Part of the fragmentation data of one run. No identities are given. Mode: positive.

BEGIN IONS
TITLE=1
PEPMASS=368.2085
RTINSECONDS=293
266.250 100
188.143 41
366.225 19
109.097 14
235.138 14
240.244 12
275.163 11
334.164 10
349.311 9
351.064 9
350.127 8
END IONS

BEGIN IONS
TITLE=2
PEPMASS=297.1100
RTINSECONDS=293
297.109 100
142.935 19
97.062 15
277.207 13
83.089 12
127.107 11
240.231 6
255.895 4
END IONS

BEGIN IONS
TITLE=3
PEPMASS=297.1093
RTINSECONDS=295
297.113 100
83.087 17
280.235 14
166.089 11
183.172 11
193.084 11
237.187 11
281.150 10
142.935 10
175.113 10
257.250 10
254.254 10
247.238 9
279.158 7
139.109 7
239.237 6
END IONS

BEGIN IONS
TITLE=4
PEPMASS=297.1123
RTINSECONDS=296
297.113 100
239.238 30
97.100 16
181.095 14
101.055 14
197.133 13
213.227 12
261.215 11
240.228 10
280.215 10
295.148 8
255.973 7
259.121 5
258.176 4
END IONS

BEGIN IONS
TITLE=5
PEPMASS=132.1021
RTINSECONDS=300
132.101 100
113.963 11
END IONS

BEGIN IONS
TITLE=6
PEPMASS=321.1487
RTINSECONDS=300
321.149 100
236.176 29
83.086 23
271.166 16
291.220 16
111.116 16
END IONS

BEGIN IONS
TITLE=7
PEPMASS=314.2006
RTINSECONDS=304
217.215 100
234.241 91
149.063 25
235.242 25
85.100 20
256.261 12
297.191 12
257.171 10
265.251 10
233.225 9
235.173 9
267.153 8
113.132 7
299.143 7
218.213 5
END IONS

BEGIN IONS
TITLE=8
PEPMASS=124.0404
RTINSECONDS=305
124.042 100
105.066 16
107.075 7
END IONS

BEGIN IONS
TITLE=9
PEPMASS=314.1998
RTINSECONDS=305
234.248 100
217.213 44
105.030 38
85.097 37
143.002 29
159.110 29
299.255 26
235.231 26
149.059 25
235.251 21
221.116 17
274.147 15
277.215 15
278.216 15
218.216 13
297.249 12
162.930 5
205.011 5
END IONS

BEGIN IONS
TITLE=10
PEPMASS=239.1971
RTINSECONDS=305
239.198 100
163.108 20
199.097 17
151.075 16
178.128 15
203.140 5
END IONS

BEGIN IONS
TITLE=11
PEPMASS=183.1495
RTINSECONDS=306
183.148 100
156.139 37
99.046 24
165.090 17
123.079 16
END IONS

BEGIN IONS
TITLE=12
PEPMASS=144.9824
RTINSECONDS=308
121.966 100
144.983 67
END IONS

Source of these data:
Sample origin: Homo sapiens
Instrument: maXis
Preparation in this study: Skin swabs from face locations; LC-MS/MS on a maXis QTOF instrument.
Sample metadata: material: Colgate facial cleanser product, diluted 1 to 10; run type: standard
Study: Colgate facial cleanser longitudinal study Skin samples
